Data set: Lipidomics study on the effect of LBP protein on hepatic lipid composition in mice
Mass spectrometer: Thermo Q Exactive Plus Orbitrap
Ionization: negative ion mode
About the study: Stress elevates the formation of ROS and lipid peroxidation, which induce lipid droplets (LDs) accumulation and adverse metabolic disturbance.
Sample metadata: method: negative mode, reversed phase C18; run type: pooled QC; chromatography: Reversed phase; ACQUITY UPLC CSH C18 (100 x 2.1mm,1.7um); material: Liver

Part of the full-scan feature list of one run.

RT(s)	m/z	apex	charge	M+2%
579	1551.1063	4.0e5	-	-
579	927.4525	1.7e5	-	-
579	1512.0887	1.7e5	1	-
580	561.4854	9.6e5	-	-
580	866.5869	7.6e5	1	-
580	600.5174	4.7e5	1	-
580	886.4494	3.9e5	1	-
580	1504.0259	3.2e5	1	98
580	838.4878	2.5e5	-	-
580	682.4236	2.4e5	-	-
580	825.4876	1.5e5	-	-
580	762.5639	1.1e5	-	-
580	213.0749	9.5e4	-	-
580	243.1216	8.7e4	-	-
580	272.2294	8.6e4	-	-
581	876.4935	9.4e5	1	-
581	870.4759	5.5e5	1	-
581	798.4772	2.2e5	-	-
581	938.4644	1.7e5	-	-
581	824.4805	1.7e5	-	-
581	840.5140	1.4e5	-	-
581	1555.0579	1.3e5	-	-
581	219.0855	8.2e4	-	-
583	650.3980	9.1e5	1	-
583	761.5298	7.4e5	-	-
583	585.4819	4.1e5	-	-
583	636.4788	2.3e5	-	-
583	535.4693	2.1e5	-	-
583	318.7350	1.8e5	-	-
583	362.8729	1.7e5	-	-
584	722.5091	6.1e5	-	-
584	316.7367	4.5e5	-	-
584	870.5428	4.3e5	1	-
584	858.5187	3.1e5	1	-
584	491.3561	2.1e5	-	-
584	1528.0267	1.5e5	1	-
584	243.1583	1.5e5	-	-
584	1479.8672	1.4e5	-	-
584	390.8675	1.1e5	-	-
584	232.9296	9.7e4	-	-
584	583.4679	8.8e4	-	-
584	763.5670	8.2e4	-	-
586	900.4932	8.5e5	1	24
586	799.5445	8.2e5	1	-
586	875.5609	7.1e5	1	23
586	265.1459	6.3e5	1	-
586	786.5610	3.6e5	1	-
586	894.4760	3.5e5	1	-
586	910.4472	2.6e5	1	-
586	1530.0418	2.5e5	1	-
586	820.5064	2.4e5	-	-
586	672.5201	2.4e5	-	-
586	256.9529	2.1e5	-	-
586	964.5467	1.9e5	1	-
586	894.5407	1.9e5	-	-
586	746.5717	1.6e5	-	-
586	830.4911	1.6e5	-	-
586	962.4642	1.3e5	-	-
586	862.4853	1.3e5	-	-
586	857.5121	1.2e5	-	-
586	969.4891	1.1e5	-	-
586	230.9538	9.4e4	-	-
587	907.5835	3.0e5	-	-
587	255.1583	8.3e4	-	-
588	598.5013	6.6e5	1	-
588	775.5425	3.9e5	-	-
588	687.4919	3.6e5	1	-
588	868.6015	3.2e5	1	-
588	204.1428	1.9e5	-	-
588	737.5086	1.9e5	-	-
588	806.5412	1.5e5	-	-
588	233.1011	1.2e5	-	-
588	634.4052	1.1e5	-	-
588	457.3141	1.1e5	-	-
588	794.5631	1.0e5	-	-
588	293.2101	7.8e4	-	-
590	1598.1064	4.8e5	1	79
590	955.5482	3.9e5	-	-
590	1015.5658	2.5e5	-	-
590	864.6066	1.8e5	-	-
590	285.2051	1.4e5	-	-
590	267.1944	8.8e4	-	-
590	214.9503	8.2e4	-	-
591	1574.1063	5.3e5	1	60
591	221.8899	2.4e5	-	-
591	895.5753	1.4e5	-	-
591	222.1411	1.2e5	-	-
591	992.5665	1.0e5	-	-
591	241.1427	1.0e5	-	-
592	219.8973	9.9e5	-	-
592	219.6534	8.1e5	-	-
592	868.5576	5.0e5	1	56
592	219.9042	4.8e5	-	-
592	1008.5458	3.1e5	1	-
592	301.5422	3.0e5	-	-
592	702.5401	2.3e5	-	-
592	1024.5181	2.2e5	1	39
592	1662.1569	2.0e5	1	-
592	1780.1569	1.7e5	1	-
592	1689.1752	1.6e5	-	-
592	229.1064	9.5e4	-	-
594	930.5467	2.4e5	1	-
594	301.5470	2.3e5	-	-
594	485.3452	2.2e5	-	-
594	215.0195	1.8e5	-	-
594	443.2985	1.5e5	-	-
594	960.4943	1.4e5	-	-
594	215.0904	1.2e5	-	-
594	993.5689	1.1e5	-	-
594	325.1997	1.1e5	-	-
594	962.5464	1.0e5	-	-
594	241.1061	9.9e4	-	-
594	270.2137	9.7e4	-	-
595	702.5042	8.5e5	1	-
595	1556.0979	6.9e5	1	56
595	1014.5614	3.9e5	-	-
595	562.4888	3.3e5	1	-
595	242.1742	1.3e5	-	-
595	227.0905	1.0e5	-	-
596	349.8722	4.0e5	-	-
596	672.4934	1.8e5	-	-
596	1601.1200	1.7e5	-	-
596	852.4652	1.4e5	-	-
596	316.2550	9.9e4	-	-
598	265.1460	6.9e5	-	-
598	316.7369	4.3e5	-	-
598	224.8015	3.9e5	-	-
598	858.4816	3.2e5	-	-
598	226.7991	2.8e5	-	-
598	699.4735	1.7e5	-	-
598	227.1269	1.4e5	-	-
598	859.5266	1.3e5	-	-
598	1583.1107	1.1e5	-	-
599	816.5115	1.0e6	1	-
599	760.5243	4.5e5	1	-
599	860.5363	2.1e5	1	-
599	307.0339	1.1e5	-	-
599	894.5419	1.1e5	-	-
600	862.5562	7.8e5	-	-
600	814.5920	5.8e5	1	-
600	223.0264	3.7e5	-	-
600	239.0577	3.2e5	-	-
600	235.9242	2.8e5	-	-
600	1613.1466	1.6e5	-	-
600	221.0228	1.5e5	-	-
600	1500.0894	1.4e5	-	-
600	806.4892	1.2e5	-	-
600	239.9011	9.0e4	-	-
602	914.5308	7.9e5	1	-
602	718.5350	5.8e5	1	-
602	908.5123	4.7e5	1	-
602	313.0763	3.9e5	-	-
602	509.4544	3.4e5	1	-
602	830.5215	2.1e5	-	-
602	1582.1049	1.8e5	-	-
602	256.9530	1.7e5	-	-
602	862.5144	1.7e5	-	-
602	925.4904	1.2e5	-	-
602	228.1586	7.7e4	-	-
603	901.5763	5.6e5	1	-
603	751.5304	5.5e5	-	-
603	866.5862	3.0e5	1	-
603	713.5096	2.3e5	-	-
603	214.9957	1.7e5	-	-
603	257.1740	1.0e5	-	-
605	701.5084	3.1e5	-	-
605	379.2660	1.4e5	-	-
605	327.2308	1.2e5	-	-
605	236.1035	1.1e5	-	-
606	206.9707	5.6e5	-	-
606	293.1737	4.2e5	-	-
606	950.5022	3.3e5	-	-
606	856.5390	2.4e5	-	-
607	794.5427	6.9e5	1	45
607	1632.1305	4.5e5	1	62
607	934.5273	2.9e5	1	-
607	821.5631	1.7e5	-	-
609	805.6631	1.0e6	-	-
609	201.3995	9.9e5	-	-
609	751.5435	7.7e5	-	-
609	804.9917	5.6e5	1	-
610	1590.1561	2.8e5	1	-
611	341.2308	2.3e5	-	-
611	230.0268	1.8e5	-	-
613	213.9039	7.9e5	-	-
613	301.5465	5.7e5	-	-
613	928.5871	5.2e5	-	-
614	844.5596	6.1e5	1	-
614	790.9360	2.7e5	-	-
615	1640.1762	7.5e5	1	-
615	801.6081	5.9e5	-	-
615	1576.1232	4.9e5	1	64
615	217.0126	2.9e5	-	-
617	827.6244	4.1e5	-	-
617	215.1269	2.4e5	-	-
617	893.6056	2.4e5	-	-
617	984.5453	2.4e5	-	-
618	727.5240	3.5e5	-	-
618	1472.8752	3.3e5	-	-
618	722.5091	2.8e5	-	-
618	247.1168	2.0e5	-	-
620	206.9708	5.7e5	-	-
620	231.9298	4.4e5	-	-
620	224.8016	1.9e5	-	-
620	299.2569	1.8e5	-	-
620	256.9532	1.8e5	-	-
620	842.5850	1.6e5	-	-
621	966.5626	8.0e5	1	-
621	834.5245	7.8e5	-	-
621	700.5251	6.5e5	1	-
621	862.5931	5.5e5	-	-
621	681.4242	5.1e5	-	-
622	960.5422	4.7e5	-	-
622	271.1901	8.2e4	-	-
624	726.5376	2.5e5	-	-
624	944.5666	1.5e5	1	-
624	243.1584	1.2e5	-	-
624	229.1425	1.2e5	-	-
625	207.9036	9.6e5	-	-
625	1642.1849	4.8e5	1	45
625	976.5170	2.9e5	1	-
625	847.5748	2.5e5	-	-
626	900.5789	8.8e5	1	-
626	820.5566	8.4e5	1	38
626	249.9763	6.2e5	-	-
626	739.5048	5.1e5	-	-
626	235.9243	2.9e5	-	-
626	961.5504	2.2e5	-	-
626	914.5469	2.2e5	-	-
626	796.5731	1.6e5	-	-
626	285.2052	1.5e5	-	-
626	204.0285	1.1e5	-	-
626	443.2991	9.7e4	-	-
626	341.2667	9.4e4	-	-
627	792.5740	5.4e5	-	-
627	1684.1620	3.9e5	1	77
627	882.5472	3.0e5	-	-
627	823.5612	1.9e5	-	-
627	912.4970	1.7e5	-	-
627	325.2000	1.5e5	-	-
629	1502.1070	9.7e5	1	-
629	754.5345	9.2e5	-	-
629	774.5415	9.1e5	-	-
629	349.8722	4.3e5	-	-
629	224.8015	2.7e5	-	-
629	226.7992	1.8e5	-	-
629	201.0749	1.3e5	-	-
629	229.1063	1.2e5	-	-
630	608.5217	7.1e5	-	-
630	780.5506	5.9e5	-	-
631	736.5268	1.0e6	-	-
633	864.5045	2.8e5	-	-
633	287.2209	1.6e5	-	-
634	766.9021	9.0e5	-	-
634	301.5456	8.0e5	-	-
634	383.5194	3.7e5	-	-
634	953.4706	3.1e5	-	-
634	383.7707	2.4e5	-	-
635	216.0050	2.6e5	-	-
635	303.2307	2.0e5	-	-
635	500.3644	2.0e5	-	-
637	1556.0555	7.3e5	1	53
637	1510.0744	6.8e5	1	-
637	912.4675	6.3e5	-	-
637	864.6108	4.3e5	-	-
637	860.5380	3.4e5	-	-
637	840.6067	2.8e5	-	-
637	215.0905	1.4e5	-	-
638	762.5631	7.5e5	-	-
638	896.4953	6.9e5	-	-
638	902.5081	6.3e5	-	-
638	866.6211	4.7e5	-	-
638	316.7368	4.2e5	-	-
639	764.5182	4.2e5	1	-
640	1578.1386	9.6e5	1	-
640	815.6245	4.0e5	-	-
640	738.5048	3.6e5	-	-
640	806.5797	2.9e5	-	-
642	214.4013	6.1e5	-	-
642	846.5730	6.1e5	1	-
642	214.1570	5.1e5	-	-
642	992.5768	4.8e5	-	-
642	986.5596	4.0e5	-	-
642	214.4078	2.6e5	-	-
642	788.5771	2.6e5	-	-
642	233.1010	1.1e5	-	-
643	838.5918	5.6e5	1	-
643	796.5813	4.5e5	1	-
643	756.5486	3.7e5	-	-
643	879.5930	2.4e5	-	-
643	1505.0021	2.4e5	-	-
643	1622.1244	2.2e5	1	-
643	565.5076	1.3e5	-	-
645	227.0906	1.4e5	-	-
645	229.1426	1.2e5	-	-
645	241.1426	9.2e4	-	-
646	770.5578	8.5e5	1	-
646	1518.0777	4.9e5	1	55
646	1508.0592	4.5e5	1	-
646	800.5529	3.4e5	1	-
646	1277.8017	2.6e5	1	-
646	929.4652	2.6e5	1	-
646	215.0181	1.9e5	-	-
646	327.2155	1.5e5	-	-
646	743.9105	1.4e5	-	-
646	858.5173	1.3e5	-	-
646	325.2000	1.2e5	-	-
646	271.1895	8.3e4	-	-
647	666.4286	8.5e5	1	-
647	872.4926	4.8e5	1	-
647	888.4644	4.5e5	1	-
647	842.5284	4.4e5	1	-
647	301.5458	3.7e5	-	-
647	601.5123	3.6e5	-	-
647	1494.0792	3.5e5	-	-
647	1282.0579	3.1e5	1	-
647	840.5013	2.5e5	-	-
647	1566.1356	2.4e5	1	-
647	283.2623	1.2e5	-	-
647	215.0645	8.6e4	-	-
649	878.5100	1.0e6	1	-
649	574.4937	6.6e5	1	30
649	818.5265	5.4e5	1	-
649	1261.8066	2.6e5	-	-
649	826.4952	2.1e5	-	-
649	800.4941	2.0e5	-	-
649	827.5088	2.0e5	-	-
649	652.5097	1.4e5	-	-
649	255.1583	7.7e4	-	-
650	724.5246	5.1e5	1	-
650	936.5886	3.8e5	1	-
650	946.4968	2.4e5	-	-
650	1233.7273	1.8e5	1	-
650	1486.8941	1.1e5	-	-
651	1251.7868	5.1e5	1	32
651	888.6193	2.1e5	-	-
651	993.5811	1.5e5	-	-
651	909.6363	1.0e5	-	-
651	203.0583	7.8e4	-	-
653	835.5261	7.0e5	-	-
653	729.5080	4.8e5	-	-
653	313.0763	4.1e5	-	-
653	1235.7937	4.1e5	1	33
653	859.5816	3.2e5	-	-
653	675.4722	3.0e5	-	-
653	562.4887	2.3e5	-	-
653	685.5011	2.2e5	-	-
653	815.6257	1.8e5	-	-
653	669.4548	1.8e5	-	-
653	224.0257	1.6e5	-	-
653	926.5648	1.4e5	1	-
653	653.4615	1.3e5	-	-
653	213.0134	1.0e5	-	-
653	824.4938	8.9e4	-	-
653	832.5046	8.6e4	-	-
654	762.5034	5.2e5	-	-
654	902.5093	4.3e5	1	-
654	828.5699	3.6e5	1	-
654	394.8879	3.2e5	-	-
654	248.9588	2.6e5	-	-
654	242.9416	2.4e5	-	-
654	316.9456	2.4e5	-	-
654	922.5737	2.3e5	1	-
654	739.5071	1.8e5	-	-
654	326.9011	1.6e5	-	-
654	378.9157	1.5e5	-	-
654	970.4955	1.4e5	1	-
654	208.0631	1.4e5	-	-
654	310.9288	1.3e5	-	-
654	966.5614	1.2e5	1	-
654	226.9639	1.2e5	-	-
654	728.5091	1.2e5	-	-
654	896.4954	1.1e5	1	-
654	367.9039	1.1e5	-	-
654	258.9138	1.0e5	-	-
654	327.2308	9.9e4	-	-
654	333.1331	9.1e4	-	-
654	859.5269	8.8e4	-	-
655	844.5439	6.7e5	1	-
655	818.5668	5.7e5	1	-
655	803.5593	4.6e5	-	-
655	898.5737	3.6e5	1	-
655	862.6028	3.6e5	1	-
655	701.4872	3.5e5	1	-
655	908.5938	3.5e5	-	-
655	866.6238	3.3e5	1	-
655	618.5196	3.2e5	1	45
655	872.5564	2.6e5	1	-
655	912.5308	2.2e5	1	-
655	984.5106	2.1e5	-	-
655	384.9325	1.5e5	-	-
655	870.5437	1.4e5	-	-
655	894.5392	9.8e4	-	-
655	980.5170	9.7e4	-	-
657	816.6072	6.0e5	-	-
657	916.5250	5.9e5	1	18
657	865.5738	4.2e5	1	16
657	710.4550	4.0e5	1	-
657	814.5919	2.5e5	-	-
657	910.5094	1.9e5	1	-
